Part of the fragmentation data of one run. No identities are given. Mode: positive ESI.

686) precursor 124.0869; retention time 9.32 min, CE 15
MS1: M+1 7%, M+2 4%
123.101 999

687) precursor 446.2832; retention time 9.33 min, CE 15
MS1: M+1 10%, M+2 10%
117.959 321
154.969 303
176.109 285
186.069 375
241.014 357
244.845 964
249.164 464
287.149 642
289.188 606
311.130 482
312.231 339
333.181 410
364.102 999
388.120 268
403.197 428
412.764 606
416.783 357
432.464 410
434.186 250
435.658 839
446.286 696

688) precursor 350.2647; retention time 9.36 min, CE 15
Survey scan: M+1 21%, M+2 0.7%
121.044 762
123.118 683
142.938 500
143.869 526
174.090 631
182.037 394
185.072 526
185.098 525
185.887 683
202.997 999
220.828 394
254.193 920
255.123 789
302.242 368
307.142 447
309.205 421
311.131 657
312.129 394
331.137 526
335.168 973

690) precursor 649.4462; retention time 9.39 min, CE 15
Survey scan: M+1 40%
123.930 13
128.952 9
158.816 10
178.837 10
214.875 9
225.098 10
229.987 9
255.044 11
282.748 10
288.949 12
317.820 9
317.863 12
322.731 10
347.223 10
354.949 10
361.104 13
379.842 9
380.902 9
385.826 11
424.739 18
429.701 9
445.490 12
478.510 31
479.901 11
493.717 9
508.815 9
513.225 12
513.626 11
515.931 11
518.336 10
579.166 12
580.319 9
592.897 9
606.379 13
619.823 10
649.447 999

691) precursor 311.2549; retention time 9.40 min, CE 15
148.086 166
161.094 161
170.070 122
183.803 68
184.890 331
187.922 151
205.096 93
206.085 171
212.127 78
214.133 141
226.096 93
226.886 132
230.088 117
283.052 127
286.201 219
289.757 200
290.877 151
299.210 78
311.255 999

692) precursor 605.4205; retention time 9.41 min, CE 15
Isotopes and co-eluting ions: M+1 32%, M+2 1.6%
158.968 9
191.891 8
198.865 13
200.863 14
217.079 8
261.975 13
266.894 9
268.854 8
283.288 9
283.746 9
284.720 12
301.146 8
303.001 13
329.206 8
339.837 7
358.829 9
372.981 8
384.343 22
401.694 16
408.108 12
420.723 8
421.109 19
422.747 11
437.427 9
439.487 9
440.193 11
443.137 10
457.654 16
489.986 9
504.434 9
526.859 12
536.247 10
541.277 8
547.314 12
561.063 9
605.420 999

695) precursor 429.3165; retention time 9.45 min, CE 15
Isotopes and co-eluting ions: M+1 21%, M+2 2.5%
311.293 6
429.316 999

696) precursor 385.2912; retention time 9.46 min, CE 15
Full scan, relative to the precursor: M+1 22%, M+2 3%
195.226 6
293.284 5
316.156 5
343.132 9
372.819 5
385.290 999

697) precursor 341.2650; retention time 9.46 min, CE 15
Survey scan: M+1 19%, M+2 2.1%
118.066 14
136.098 23
145.077 36
147.974 20
159.083 12
162.105 11
171.012 22
173.821 9
183.932 16
210.934 27
227.119 11
250.906 11
252.196 9
252.824 16
285.812 17
298.167 15
304.864 12
337.058 12
341.265 999

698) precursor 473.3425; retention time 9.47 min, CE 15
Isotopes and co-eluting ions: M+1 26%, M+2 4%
128.938 69
152.812 72
154.971 46
166.924 53
180.075 55
184.885 55
195.085 81
195.117 62
200.861 35
202.028 53
202.889 46
204.880 60
210.933 49
214.056 113
216.835 55
222.221 37
224.034 51
240.008 44
256.892 44
263.920 104
274.935 109
282.282 42
310.087 42
325.885 42
344.815 35
362.305 35
373.220 35
378.732 32
391.195 65
404.362 35
432.315 53
434.305 46
438.751 39
462.562 49
467.823 37
473.343 999

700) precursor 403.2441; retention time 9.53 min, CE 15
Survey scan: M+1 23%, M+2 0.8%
110.125 63
111.929 44
114.901 49
140.902 76
158.038 51
158.164 45
167.818 58
188.060 63
195.826 42
211.853 50
219.813 42
238.273 54
242.305 42
271.001 60
275.216 42
276.185 42
277.823 79
299.776 140
301.263 83
320.151 80
322.846 52
325.817 52
339.183 51
342.386 47
344.977 42
350.234 55
355.262 67
362.090 112
365.927 54
374.802 54
377.395 57
380.733 58
380.994 48
395.797 66
401.445 63
403.244 999

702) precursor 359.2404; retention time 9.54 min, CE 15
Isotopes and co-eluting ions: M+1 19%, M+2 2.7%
132.984 43
156.051 88
158.097 36
175.984 39
190.160 27
224.027 41
224.070 32
228.854 32
232.171 39
248.147 27
255.173 30
262.018 27
300.136 41
302.118 27
315.051 34
340.985 32
344.199 38
359.239 999

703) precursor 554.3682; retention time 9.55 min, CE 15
106.072 45
158.966 45
159.998 50
178.983 178
192.907 48
194.965 48
216.834 90
217.069 50
232.817 120
262.853 45
270.278 85
280.964 83
284.259 65
285.271 50
290.292 45
298.309 80
298.317 60
299.314 128
300.882 45
311.290 65
311.297 79
317.758 45
323.958 78
327.224 53
334.128 98
352.807 53
361.991 50
436.679 45
453.384 90
463.372 63
471.050 50
481.993 48
489.125 50
505.195 85
539.680 55
554.373 999

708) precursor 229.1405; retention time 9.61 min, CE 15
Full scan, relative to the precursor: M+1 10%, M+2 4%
105.069 446
106.065 446
124.087 319
135.081 361
143.035 340
148.088 319
151.111 383
171.079 361
173.071 340
182.137 616
189.114 404
207.814 723
219.026 340
225.911 999

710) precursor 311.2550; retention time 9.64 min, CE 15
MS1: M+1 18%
102.860 34
110.094 42
119.957 48
120.890 42
122.862 37
132.081 35
134.097 35
141.905 45
144.930 38
145.981 35
163.065 38
171.905 32
181.969 33
186.911 31
191.219 38
200.833 35
202.856 35
212.104 72
217.823 38
218.060 30
219.170 33
220.282 42
226.087 31
227.128 37
229.144 57
245.264 37
248.058 33
256.161 34
259.130 35
274.148 31
278.321 41
288.828 48
296.180 60
304.280 35
307.127 56
311.255 999

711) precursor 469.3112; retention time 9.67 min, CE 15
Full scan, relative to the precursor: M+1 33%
154.810 225
156.949 225
184.884 212
191.980 187
195.909 187
216.966 187
225.076 200
232.816 275
232.863 200
254.945 400
293.788 200
297.178 312
303.197 225
399.281 237
469.304 681
469.314 999

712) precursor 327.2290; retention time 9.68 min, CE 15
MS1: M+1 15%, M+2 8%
135.005 428
143.088 306
145.047 999
152.060 406
186.219 534
186.224 595
208.208 754
219.109 428
225.068 347
227.120 489
243.888 285
256.115 469
281.095 387

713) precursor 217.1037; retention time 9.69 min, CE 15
115.056 581
120.082 290
127.056 426
128.059 368
134.069 368
136.021 736
143.073 999
143.079 275
148.087 290
163.076 380
163.108 349
177.113 639
187.116 949
189.113 445

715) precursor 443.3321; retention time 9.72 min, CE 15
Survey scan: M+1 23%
110.049 12
112.958 9
116.115 11
139.035 10
141.888 17
146.954 12
176.182 13
193.032 11
208.178 13
219.261 10
242.970 9
250.151 11
254.195 11
259.973 12
264.087 11
269.172 9
292.707 19
297.167 20
297.763 11
299.166 11
310.232 13
319.237 10
327.751 11
360.384 27
361.931 17
366.727 14
376.879 19
382.354 9
383.283 11
393.022 15
418.960 11
419.268 13
424.831 12
425.034 10
432.920 14
443.333 999

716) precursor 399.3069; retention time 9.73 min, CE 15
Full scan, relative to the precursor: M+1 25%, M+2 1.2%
124.088 9
145.035 10
148.111 11
155.960 10
169.103 10
197.061 11
216.832 12
220.132 10
221.971 17
232.961 11
249.026 8
252.114 21
264.882 14
266.287 16
269.733 10
272.003 10
274.272 16
283.264 45
291.140 9
295.066 13
296.301 38
300.679 8
327.097 19
327.114 14
330.260 10
343.140 10
343.233 10
352.001 11
355.661 9
359.257 27
359.426 8
361.060 20
368.855 18
384.187 9
396.126 9
399.307 999

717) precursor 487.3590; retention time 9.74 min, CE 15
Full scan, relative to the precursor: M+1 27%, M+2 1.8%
123.082 77
128.955 117
136.958 109
180.986 77
185.893 77
197.108 73
216.842 69
218.831 170
222.910 65
225.066 137
227.220 77
231.957 117
244.871 65
269.113 161
273.025 73
284.013 81
284.116 101
286.837 89
292.226 93
294.888 65
318.996 105
321.399 77
343.659 65
352.794 81
357.337 133
372.366 85
373.804 85
381.076 210
412.414 97
426.323 93
428.963 101
441.212 89
441.297 65
445.309 65
469.659 73
487.357 999

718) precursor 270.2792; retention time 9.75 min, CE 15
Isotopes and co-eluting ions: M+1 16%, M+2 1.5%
110.073 250
137.106 245
145.075 500
145.104 333
146.080 266
146.101 250
158.152 999
182.093 283
187.114 400
190.096 266
199.134 266
202.133 350
222.095 333
228.178 433
229.113 416
230.190 450
231.126 299
243.104 500
244.093 383

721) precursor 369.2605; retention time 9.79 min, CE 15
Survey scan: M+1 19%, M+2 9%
144.930 94
152.107 94
159.066 346
164.930 88
168.175 158
174.084 129
190.049 88
231.138 170
241.167 158
260.966 88
265.020 123
270.179 170
273.913 111
287.143 88
289.233 94
309.861 94
314.290 88
320.339 135
350.178 164
369.259 999

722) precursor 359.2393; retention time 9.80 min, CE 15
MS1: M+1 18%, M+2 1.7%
117.071 53
164.118 66
177.909 27
191.990 38
197.018 71
204.136 46
205.122 29
208.924 55
222.131 58
224.029 25
268.295 51
270.321 35
277.119 49
278.745 36
284.247 80
286.078 38
301.161 62
317.147 35
320.956 38
326.833 31
342.263 47
359.240 999

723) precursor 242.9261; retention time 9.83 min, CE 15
102.005 459
110.098 513
124.084 378
129.053 864
132.082 432
132.934 621
133.100 729
139.084 756
140.990 432
144.069 405
146.050 378
148.089 918
159.092 999
180.184 479
189.803 459
203.104 567
210.103 702
214.161 648

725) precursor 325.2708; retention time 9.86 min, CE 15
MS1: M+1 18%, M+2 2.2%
122.983 61
125.896 114
138.858 57
150.105 79
176.124 77
184.892 92
186.219 59
186.241 63
190.948 74
194.938 90
200.227 52
200.861 61
207.809 52
214.132 55
239.275 52
243.106 81
243.232 55
247.839 85
250.315 59
257.104 92
262.054 57
269.897 90
275.043 52
282.280 85
283.203 90
283.883 57
285.990 61
289.977 63
297.076 70
308.861 52
309.346 57
311.235 66
314.097 77
314.693 81
318.865 112
325.271 999

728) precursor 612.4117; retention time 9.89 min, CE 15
120.956 27
158.967 76
200.860 41
216.836 60
221.081 37
221.089 22
242.987 23
255.228 26
261.106 37
270.098 27
342.144 24
343.881 65
355.072 27
358.974 36
376.750 22
378.778 22
379.993 27
389.030 36
402.985 26
411.176 22
417.752 64
437.478 34
443.093 45
460.984 22
492.024 26
521.249 51
536.685 23
549.274 42
561.404 36
570.097 24
578.121 33
582.465 53
595.343 42
595.895 38
612.406 999
612.416 500

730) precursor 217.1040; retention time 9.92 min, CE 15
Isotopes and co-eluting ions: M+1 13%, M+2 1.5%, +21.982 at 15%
100.134 490
108.083 487
112.018 302
112.141 302
119.087 565
121.078 451
124.976 358
125.837 339
133.053 377
134.965 490
135.067 350
137.840 320
139.165 358
139.905 377
139.992 509
143.134 603
145.070 447
146.069 396
155.160 999
162.106 584
163.037 829
167.128 377
168.867 358
171.977 351
173.995 528
175.033 565
175.089 641
176.122 603
183.096 358
184.008 358
191.120 434
193.101 339
200.103 603
201.134 490
201.933 792
204.924 584

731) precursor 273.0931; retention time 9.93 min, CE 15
105.068 310
110.133 186
145.075 220
158.096 230
177.134 200
180.078 470
181.087 999
200.137 430
201.042 190
207.079 230
214.107 180
214.124 350
232.157 190
257.098 450
260.164 270

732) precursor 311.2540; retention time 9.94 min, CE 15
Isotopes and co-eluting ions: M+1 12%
112.962 605
131.061 636
159.076 454
171.887 484
181.088 605
199.124 726
200.111 515
214.096 999
254.320 575
255.213 424
268.100 757
268.264 575
270.041 575
270.285 636

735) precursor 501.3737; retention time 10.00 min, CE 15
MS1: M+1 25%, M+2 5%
123.101 9
125.053 12
163.915 23
189.014 12
202.077 9
202.986 13
229.041 8
232.811 12
233.252 8
262.974 11
280.213 10
281.066 8
285.710 12
292.312 9
300.904 9
324.355 8
337.225 8
341.929 12
343.170 9
343.250 9
352.234 9
369.040 9
371.383 9
377.049 10
390.859 9
404.843 9
418.311 8
433.754 11
447.483 11
455.809 9
461.788 8
469.061 13
492.304 12
498.477 10
499.596 8
501.374 999

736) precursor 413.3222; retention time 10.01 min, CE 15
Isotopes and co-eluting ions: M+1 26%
184.961 12
259.911 12
293.000 9
298.831 7
306.365 7
310.915 6
324.343 9
324.955 7
325.399 7
364.273 5
366.948 11
370.088 7
394.980 7
397.139 6
404.688 6
413.323 999

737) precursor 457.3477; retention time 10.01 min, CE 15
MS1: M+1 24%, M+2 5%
258.969 8
265.877 17
270.105 9
276.938 12
306.158 10
310.311 12
324.764 8
336.220 16
353.128 10
354.245 17
391.074 9
394.929 12
400.302 16
414.961 13
425.239 7
430.220 36
432.425 8
433.203 7
433.660 10
452.512 16
457.348 999

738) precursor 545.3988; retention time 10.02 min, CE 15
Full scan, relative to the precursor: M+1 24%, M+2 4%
106.948 285
116.888 250
158.966 375
160.980 464
194.937 268
200.865 250
216.837 624
231.902 999
234.904 339
238.896 696
266.870 339
272.753 268
275.086 571
308.865 410
335.122 660
337.244 268
366.897 410
386.102 696
399.173 250
409.026 553
431.747 375
471.284 268
479.986 303
531.845 268
545.395 637

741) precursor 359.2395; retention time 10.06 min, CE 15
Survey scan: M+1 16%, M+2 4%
117.851 43
129.040 99
130.928 58
153.897 41
173.097 48
184.891 75
225.033 65
240.272 80
255.158 58
263.069 63
267.897 58
284.923 43
298.899 41
310.172 85
315.137 87
316.145 85
318.109 145
359.236 999

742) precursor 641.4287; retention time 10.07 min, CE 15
112.893 51
141.910 43
185.899 82
191.978 61
198.939 39
216.836 100
255.232 68
283.131 47
283.265 68
284.297 51
287.148 45
295.837 65
304.831 39
309.814 39
318.379 41
335.270 43
344.169 61
351.839 47
368.213 47
368.763 35
369.825 43
372.424 35
376.767 51
404.187 47
420.800 74
428.823 37
497.439 53
498.862 86
526.961 45
531.319 59
534.720 47
564.112 74
567.715 68
588.649 39
619.657 45
641.429 999

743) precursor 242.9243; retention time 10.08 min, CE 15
111.091 472
120.053 638
141.070 416
146.911 444
150.103 500
176.056 416
177.108 805
185.094 389
187.099 694
197.103 551
213.107 999
215.132 389

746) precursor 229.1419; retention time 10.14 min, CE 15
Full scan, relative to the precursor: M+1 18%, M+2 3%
102.966 343
128.036 359
130.066 234
133.076 531
142.087 531
143.058 370
143.071 343
146.084 328
148.081 371
149.071 343
149.083 234
155.061 297
159.103 297
163.098 500
174.107 297
187.120 312
189.111 575
189.143 484
195.071 343
229.140 999

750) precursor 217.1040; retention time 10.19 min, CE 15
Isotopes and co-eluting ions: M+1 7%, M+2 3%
112.086 307
116.958 480
117.054 404
125.082 365
126.017 442
133.935 423
142.985 307
143.162 404
144.080 557
147.081 653
150.178 692
151.964 519
152.821 442
152.872 500
153.139 461
154.825 307
156.848 500
158.099 652
158.176 307
159.096 500
161.961 307
162.108 480
171.097 365
172.071 557
174.124 381
174.172 615
176.129 346
176.168 653
179.851 788
186.878 461
189.814 404
190.795 673
198.986 404
209.211 749
210.087 999
213.079 365

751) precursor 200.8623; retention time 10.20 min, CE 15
130.066 487
146.094 871
148.089 359
156.077 461
162.107 692
162.822 999
182.116 689
185.103 435

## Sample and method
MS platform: Waters SYNAPT G2-S
